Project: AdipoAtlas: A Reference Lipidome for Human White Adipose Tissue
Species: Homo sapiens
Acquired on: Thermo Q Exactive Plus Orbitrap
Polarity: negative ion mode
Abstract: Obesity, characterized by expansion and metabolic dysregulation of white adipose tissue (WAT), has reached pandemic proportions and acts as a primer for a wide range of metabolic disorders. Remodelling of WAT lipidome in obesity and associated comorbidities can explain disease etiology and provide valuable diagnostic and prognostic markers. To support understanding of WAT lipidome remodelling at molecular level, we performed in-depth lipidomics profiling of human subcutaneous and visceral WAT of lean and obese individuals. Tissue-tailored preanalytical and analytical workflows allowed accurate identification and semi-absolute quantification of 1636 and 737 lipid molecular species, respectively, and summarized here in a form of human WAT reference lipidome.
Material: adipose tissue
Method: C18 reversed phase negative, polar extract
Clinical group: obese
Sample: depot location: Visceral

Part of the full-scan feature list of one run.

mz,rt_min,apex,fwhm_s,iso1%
216.937,13.41,5.8e4,5,-
430.860,13.48,3.5e4,79,-
216.937,13.50,6.0e4,4,-
197.963,13.51,7.8e4,84,-
144.893,13.51,3.7e4,38,-
462.879,13.54,8.4e4,108,-
167.836,13.55,5.2e4,53,-
170.833,13.57,5.2e4,53,-
401.925,13.60,6.0e4,103,-
447.909,13.64,6.4e4,101,-
230.900,13.64,4.0e4,60,-
298.887,13.65,6.2e4,72,-
328.903,13.65,4.2e4,64,-
172.941,13.66,3.7e4,64,-
498.847,13.67,4.2e4,100,-
363.941,13.68,6.1e4,89,-
236.759,13.68,5.3e4,46,-
225.897,13.68,3.9e4,59,-
310.931,13.69,8.9e5,86,-
129.976,13.69,3.4e5,153,-
440.888,13.69,2.3e5,145,-
578.868,13.69,1.1e5,96,12
370.886,13.69,8.1e4,85,-
640.838,13.69,7.2e4,79,-
436.877,13.69,1.6e5,109,-
234.761,13.69,1.4e5,59,-
356.924,13.69,6.3e4,150,-
372.901,13.70,1.5e5,217,-
504.864,13.70,1.5e5,105,-
376.903,13.70,8.4e4,107,-
432.865,13.70,4.4e4,76,-
216.937,13.71,6.3e4,15,-
284.924,13.71,5.3e4,83,-
708.826,13.73,4.9e4,75,-
364.877,13.73,4.8e4,77,-
232.763,13.75,1.7e5,79,-
362.941,13.76,4.3e5,191,-
323.909,13.76,3.8e4,62,-
656.824,13.77,4.6e4,77,-
243.953,13.78,4.5e4,35,-
230.766,13.79,1.5e5,89,-
312.875,13.79,5.5e4,84,-
228.903,13.79,5.5e4,102,-
327.921,13.79,5.1e4,105,-
576.863,13.80,1.8e5,109,-
380.863,13.80,4.7e4,77,-
239.949,13.80,4.0e4,60,-
296.890,13.81,9.4e4,79,-
170.944,13.81,9.1e4,109,-
215.868,13.81,4.2e4,59,-
621.437,13.82,5.3e4,10,38
514.893,13.83,5.7e5,110,-
300.902,13.83,1.6e5,131,-
463.895,13.83,4.8e4,75,-
646.856,13.84,7.3e4,74,-
438.874,13.84,5.4e4,104,-
295.953,13.84,4.6e4,99,-
531.883,13.84,3.9e4,76,-
119.947,13.85,9.8e4,82,-
354.909,13.85,4.7e4,80,-
228.963,13.86,8.8e4,125,-
453.926,13.86,6.0e4,106,-
566.834,13.86,4.3e4,62,-
288.936,13.87,1.2e5,218,-
446.905,13.88,6.7e5,182,-
238.931,13.88,3.8e5,178,-
572.851,13.88,1.2e5,86,-
379.921,13.88,8.7e4,150,-
148.949,13.88,6.4e4,120,-
469.912,13.88,5.2e4,99,-
136.872,13.88,4.7e4,55,-
160.976,13.88,1.1e5,50,-
333.938,13.88,9.6e4,105,-
712.838,13.88,7.1e4,96,-
216.937,13.88,6.7e4,8,-
560.886,13.88,6.5e4,111,-
494.835,13.88,3.6e4,31,-
508.876,13.89,2.0e5,112,-
308.916,13.92,1.5e5,110,-
356.887,13.93,4.8e4,108,-
352.912,13.94,9.0e4,87,-
448.850,13.94,3.6e4,73,-
368.889,13.95,2.4e5,111,7
332.922,13.95,9.1e4,183,-
244.888,13.95,6.3e4,75,-
374.906,13.96,2.4e5,108,-
176.900,13.97,3.9e4,63,-
310.931,13.98,9.4e5,48,-
442.893,13.98,2.2e5,107,11
510.881,13.98,1.6e5,85,-
512.878,13.98,6.3e4,76,-
500.852,13.98,4.2e4,63,-
521.913,14.00,4.7e4,102,-
104.954,14.01,1.7e5,120,-
216.937,14.01,7.3e4,13,-
169.833,14.02,3.6e4,59,-
112.987,14.05,3.8e4,16,-
364.938,14.06,7.2e4,118,-
451.291,14.07,1.1e5,34,-
444.891,14.09,7.1e4,85,-
144.895,14.09,4.3e4,85,-
580.865,14.10,3.9e4,76,-
395.908,14.11,6.4e4,100,-
142.896,14.12,9.2e4,463,-
526.866,14.12,6.8e4,106,34
264.934,14.13,5.6e4,116,-
769.502,14.14,4.6e4,15,64
121.944,14.14,3.6e4,61,-
594.854,14.15,5.4e4,92,31
240.929,14.16,1.2e5,112,-
604.871,14.16,6.7e4,71,-
216.937,14.16,6.6e4,5,-
249.964,14.17,9.3e4,229,-
506.861,14.18,5.0e4,67,-
102.957,14.20,4.5e5,183,-
317.951,14.20,9.7e4,193,-
306.919,14.22,4.4e5,120,-
176.923,14.23,4.1e4,229,-
216.937,14.25,6.6e4,5,-
265.950,14.25,6.4e4,106,-
244.947,14.25,3.5e4,14,-
366.874,14.26,3.6e4,73,-
299.919,14.26,3.8e4,82,-
734.829,14.26,3.6e4,72,-
292.986,14.28,3.7e4,88,-
318.952,14.31,4.2e4,107,-
574.848,14.32,4.7e4,61,-
589.901,14.32,4.1e4,70,-
420.899,14.32,3.9e4,73,-
452.922,14.33,6.6e5,111,-
115.920,14.33,4.7e5,66,-
644.851,14.33,1.3e5,99,-
385.938,14.33,7.2e4,110,-
396.891,14.33,5.9e4,117,-
430.928,14.33,1.3e5,111,-
536.884,14.33,9.3e4,107,-
530.867,14.33,9.3e4,104,-
384.875,14.33,9.2e4,112,-
288.900,14.34,3.6e4,63,-
390.891,14.35,1.2e5,108,-
598.854,14.35,7.9e4,100,-
672.859,14.35,4.1e4,36,-
322.904,14.36,2.1e5,164,-
724.872,14.36,7.1e4,71,-
216.937,14.36,6.0e4,8,-
662.841,14.36,4.1e4,9,-
492.898,14.38,7.8e4,111,-
136.862,14.39,2.5e5,187,-
515.896,14.39,6.2e4,92,-
543.437,14.39,8.9e5,12,32
582.880,14.39,3.9e5,107,-
588.897,14.39,3.4e5,96,-
594.435,14.39,1.4e5,10,33
656.885,14.39,1.3e5,88,-
640.425,14.39,1.2e5,11,54
458.879,14.39,9.9e4,101,-
481.444,14.39,7.8e4,10,-
634.890,14.39,6.0e4,16,-
666.842,14.39,5.5e4,73,-
570.473,14.39,4.4e4,9,-
625.364,14.39,4.3e4,13,-
786.842,14.40,6.9e4,81,-
780.826,14.40,5.2e4,31,-
424.911,14.41,8.5e4,114,-
520.849,14.42,7.6e4,100,-
628.873,14.42,4.3e4,98,-
326.904,14.43,4.7e4,16,-
615.335,14.43,4.2e4,12,-
186.929,14.44,2.4e5,169,-
480.441,14.44,2.3e5,10,-
650.868,14.44,2.2e5,96,-
552.443,14.44,1.9e5,11,28
216.937,14.44,6.6e4,4,-
596.411,14.44,5.7e4,12,46
551.447,14.44,5.0e4,11,-
468.896,14.45,1.1e5,107,-
400.909,14.45,8.9e4,113,-
792.859,14.45,4.6e4,16,-
254.917,14.46,2.6e5,193,-
384.935,14.47,8.6e5,189,-
520.910,14.47,4.4e5,107,-
115.920,14.47,4.4e5,31,-
718.855,14.47,1.3e5,72,-
452.862,14.47,8.1e4,104,-
588.837,14.47,7.0e4,95,-
311.934,14.47,6.5e4,117,-
854.829,14.47,5.0e4,17,-
583.884,14.47,4.6e4,81,-
714.843,14.47,3.7e4,73,-
776.813,14.47,3.6e4,63,-
498.915,14.48,9.4e4,102,-
566.903,14.48,7.4e4,100,-
239.059,14.48,5.4e4,9,-
537.900,14.48,4.3e4,85,-
216.937,14.49,5.5e4,4,-
724.812,14.49,3.6e4,72,-
310.931,14.52,8.1e5,70,-
553.466,14.55,5.8e4,10,-
1208.769,14.55,5.8e4,10,52
1207.765,14.58,8.6e4,8,-
